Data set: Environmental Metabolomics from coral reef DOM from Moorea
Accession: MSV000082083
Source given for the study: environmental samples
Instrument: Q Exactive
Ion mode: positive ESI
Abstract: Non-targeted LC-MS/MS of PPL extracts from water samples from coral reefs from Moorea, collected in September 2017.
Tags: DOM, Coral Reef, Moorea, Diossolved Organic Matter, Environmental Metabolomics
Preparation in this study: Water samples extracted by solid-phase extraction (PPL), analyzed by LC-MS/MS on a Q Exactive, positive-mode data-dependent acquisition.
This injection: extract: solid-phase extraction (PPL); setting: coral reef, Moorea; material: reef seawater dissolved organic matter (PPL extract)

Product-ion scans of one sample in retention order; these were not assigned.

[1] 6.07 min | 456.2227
(301.1435,0.567); (315.1226,0.652); (325.1432,0.687); (329.1385,0.618); (343.1552,0.853); (361.1265,0.652); (361.1667,0.664); (375.1407,0.628); (375.1838,0.718); (403.1794,0.910); (407.1245,0.611); (421.1474,1.000); (421.1965,0.992); (439.1483,0.604)

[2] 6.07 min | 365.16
(159.0655,0.283); (171.1170,0.269); (173.0965,0.263); (227.1071,0.306); (241.1227,0.310); (255.1375,0.319); (287.1282,0.329); (301.1439,0.437); (319.1546,0.340); (329.1383,0.400); (333.1367,0.295); (347.1498,0.517); (347.1866,0.275); (365.1589,1.000)

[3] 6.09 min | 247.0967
(107.0493,0.124); (113.0598,1.000); (121.0285,0.333); (131.0856,0.148); (135.0805,0.958); (145.0650,0.115); (159.0806,0.669); (187.0755,0.903); (188.0833,0.463); (191.1067,0.108); (215.0705,0.479); (219.1018,0.182); (233.0809,0.203); (247.0963,0.670)

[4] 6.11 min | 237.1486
(93.0699,0.042); (109.0648,0.051); (111.0206,0.039); (121.0648,0.053); (131.0856,0.044); (135.0804,0.066); (137.0598,0.055); (159.1169,0.272); (163.0754,0.099); (177.0911,0.044); (177.1274,0.094); (181.0860,0.135); (219.1379,0.092); (237.1486,1.000)

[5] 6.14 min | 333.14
(227.1188,0.076); (240.0892,0.121); (241.0979,0.097); (255.1135,0.379); (256.0971,0.106); (259.1088,0.121); (273.1235,0.834); (283.1077,0.317); (287.1650,0.073); (288.1230,0.091); (301.1182,1.000); (315.1292,0.084); (315.1590,0.151); (333.1405,0.373)

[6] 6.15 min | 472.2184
(89.0598,1.000); (117.0547,0.684); (133.0862,0.742); (259.1130,0.535); (313.1431,0.454); (359.1487,0.576); (373.1650,0.466); (377.1623,0.531); (387.1401,0.475); (391.1781,0.597); (405.1560,0.718); (419.1670,0.645); (423.1678,0.540); (437.1852,0.929)

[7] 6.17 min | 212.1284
(85.1013,0.025); (95.0856,0.016); (96.0445,0.026); (100.0393,0.028); (112.0394,0.060); (113.0963,0.017); (124.0393,0.021); (126.0188,0.017); (128.0343,0.047); (138.0551,0.028); (152.0705,0.041); (152.1070,0.104); (156.0656,0.022); (212.1283,1.000)

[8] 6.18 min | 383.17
(203.1071,0.687); (217.1221,0.668); (227.1076,0.662); (241.1236,0.590); (245.1172,0.676); (259.1328,0.796); (287.1277,0.742); (305.1384,0.926); (319.1541,0.688); (333.1338,0.650); (347.1488,0.647); (365.1558,0.793); (366.1602,0.674); (383.1690,1.000)

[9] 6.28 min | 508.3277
(89.0601,0.061); (93.0703,0.068); (99.0442,0.083); (109.0654,0.061); (110.0966,0.537); (121.0654,0.055); (194.9621,0.053); (287.0110,0.063); (434.3267,0.097); (447.3500,0.066); (472.3088,0.146); (490.3171,0.481); (491.1916,0.050); (508.3300,1.000)

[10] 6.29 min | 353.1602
(145.1014,0.445); (159.1170,0.489); (175.1122,0.448); (187.1118,0.615); (201.1280,0.488); (215.1072,0.612); (229.1224,0.611); (243.1385,0.494); (257.1174,0.448); (275.1281,0.628); (289.1435,0.499); (307.1538,0.438); (335.1489,0.724); (353.1584,1.000)

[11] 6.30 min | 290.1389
(133.0285,0.101); (135.0442,0.088); (183.1170,0.106); (209.0965,1.000); (211.1120,0.257); (227.1071,0.306); (255.1017,0.409); (258.1128,0.087); (273.1122,0.875); (290.1391,0.073)

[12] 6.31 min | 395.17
(183.1173,0.340); (215.1072,0.359); (229.1224,0.380); (243.1378,0.359); (253.1227,0.338); (271.1334,0.437); (289.1446,0.334); (299.1276,0.486); (317.1391,0.446); (331.1549,0.480); (359.1489,0.394); (363.1432,0.364); (377.1588,0.538); (395.1698,1.000)

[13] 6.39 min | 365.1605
(171.1170,0.336); (199.1119,0.345); (213.1277,0.294); (227.1070,0.295); (241.1230,0.343); (255.1384,0.290); (259.1329,0.293); (273.1494,0.312); (287.1283,0.323); (301.1439,0.358); (329.1383,0.333); (347.1492,0.494); (347.1863,0.408); (365.1615,1.000)

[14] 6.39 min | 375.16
(178.0863,0.083); (185.1092,0.043); (199.1251,0.059); (200.0946,0.076); (213.1029,0.058); (227.1195,0.119); (241.0975,0.049); (255.1135,0.431); (273.1237,1.000); (283.1078,0.368); (301.1182,0.379); (315.1325,0.146); (343.1265,0.110); (347.1607,0.242)

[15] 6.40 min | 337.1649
(157.1014,0.345); (171.1171,0.287); (199.1116,0.272); (203.1066,0.253); (213.1281,0.328); (217.1227,0.341); (231.1386,0.340); (245.1539,0.268); (259.1333,0.356); (273.1491,0.383); (291.1593,0.367); (301.1434,0.357); (319.1544,0.615); (337.1640,1.000)

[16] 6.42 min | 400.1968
(245.1172,0.331); (259.1329,0.356); (287.1279,0.562); (301.1438,0.282); (305.1385,0.520); (319.1543,0.506); (323.1498,0.267); (333.1332,0.549); (337.1653,0.400); (347.1490,0.493); (347.1862,0.315); (351.1443,0.596); (365.1599,1.000); (383.1699,0.481)

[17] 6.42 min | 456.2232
(283.1330,0.445); (315.1220,0.419); (329.1385,0.488); (343.1553,0.575); (357.1714,0.440); (361.1274,0.520); (361.1664,0.515); (375.1396,0.447); (375.1832,0.498); (389.1631,0.608); (403.1764,0.761); (407.1772,0.602); (421.1449,0.599); (421.1935,1.000)

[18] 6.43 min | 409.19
(107.0858,0.433); (135.0805,0.452); (138.0915,0.715); (153.1025,0.540); (171.1144,0.601); (271.1334,0.536); (285.1496,0.618); (299.1276,0.464); (313.1482,0.533); (331.1544,0.617); (373.1645,0.517); (376.2845,0.505); (391.1771,0.604); (409.1884,1.000)

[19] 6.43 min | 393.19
(157.1013,0.490); (241.1225,0.541); (269.1175,0.417); (283.1330,0.411); (287.1286,0.412); (297.1489,0.461); (315.1595,0.478); (329.1396,0.416); (329.1756,0.480); (357.1710,0.598); (361.1257,0.449); (375.1409,0.430); (375.1789,0.526); (393.1930,1.000)

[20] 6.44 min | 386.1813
(231.1021,0.410); (245.1178,0.446); (273.1125,0.510); (273.1483,0.417); (291.1227,0.625); (305.1383,0.472); (319.1173,0.507); (323.1492,0.584); (333.1328,0.419); (333.1697,0.505); (337.1279,0.742); (351.1438,1.000); (351.1813,0.544); (369.1542,0.647)

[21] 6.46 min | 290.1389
(133.0285,0.086); (135.0442,0.088); (183.1171,0.128); (194.0728,0.041); (209.0965,1.000); (211.1120,0.295); (227.1070,0.334); (237.0913,0.041); (255.1017,0.501); (273.1122,0.698); (290.1391,0.058)

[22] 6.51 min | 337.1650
(157.1013,0.319); (159.1170,0.368); (171.1171,0.393); (189.0912,0.293); (213.1281,0.351); (231.1019,0.299); (231.1381,0.354); (245.1172,0.287); (259.1326,0.410); (273.1488,0.528); (291.1592,0.364); (301.1432,0.333); (319.1545,0.670); (337.1644,1.000)

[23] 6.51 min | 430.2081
(275.1279,0.519); (289.1442,0.462); (303.1226,0.636); (317.1388,0.690); (321.1335,0.441); (331.1549,0.464); (335.1494,0.811); (345.1329,0.531); (349.1655,0.680); (363.1445,0.940); (367.1761,0.533); (377.1577,0.679); (381.1550,0.692); (395.1700,1.000)

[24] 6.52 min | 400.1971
(117.0548,1.000); (259.1335,0.251); (273.1124,0.209); (287.1278,0.340); (305.1384,0.383); (315.1227,0.221); (319.1540,0.368); (333.1334,0.346); (337.1647,0.295); (347.1488,0.273); (347.1856,0.235); (351.1443,0.415); (365.1597,0.697); (383.1714,0.368)

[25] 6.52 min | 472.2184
(89.0596,0.510); (117.0549,1.000); (117.0910,0.609); (285.1126,0.475); (285.1485,0.465); (345.1339,0.599); (359.1489,0.578); (377.1608,0.622); (391.1761,0.499); (405.1529,0.611); (419.1664,0.587); (423.1663,0.744); (437.1826,0.723); (447.3464,0.554)

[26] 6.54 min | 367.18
(81.0701,0.520); (117.0547,1.000); (157.1015,0.392); (173.0963,0.416); (215.1071,0.430); (229.1230,0.601); (243.1379,0.394); (271.1331,0.532); (289.1440,0.490); (303.1593,0.482); (317.1386,0.414); (321.1701,0.448); (331.1539,0.460); (349.1650,0.719)

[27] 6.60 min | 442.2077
(113.0234,0.489); (117.0548,0.716); (127.0390,0.435); (155.0342,0.434); (187.0603,0.437); (329.1383,0.521); (347.1491,0.620); (361.1652,0.505); (375.1424,0.656); (379.1768,0.507); (389.1556,0.482); (393.1546,0.647); (407.1686,1.000); (425.1812,0.430)

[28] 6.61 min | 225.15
(105.0700,0.084); (107.0857,0.092); (119.0857,0.109); (121.1013,1.000); (123.0807,0.085); (149.0964,0.112); (151.0756,0.089); (161.1327,0.136); (165.0913,0.163); (165.1277,0.081); (179.1433,0.115); (193.0863,0.109); (207.1382,0.404); (225.1484,0.260)

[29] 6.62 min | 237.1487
(109.0650,0.047); (121.0650,0.053); (131.0856,0.048); (135.0806,0.062); (137.0600,0.050); (139.0755,0.041); (159.1171,0.223); (163.0755,0.081); (177.0912,0.058); (177.1268,0.081); (181.0862,0.119); (205.1351,0.055); (219.1384,0.099); (237.1486,1.000)

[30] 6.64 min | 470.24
(315.1593,0.484); (339.1602,0.495); (357.1364,0.480); (357.1670,0.469); (371.1878,0.645); (375.1418,0.907); (389.1563,0.481); (403.1830,0.690); (417.1952,1.000); (421.1415,0.655); (435.1501,0.614); (435.2029,0.871); (447.3469,0.510); (453.1664,0.506)
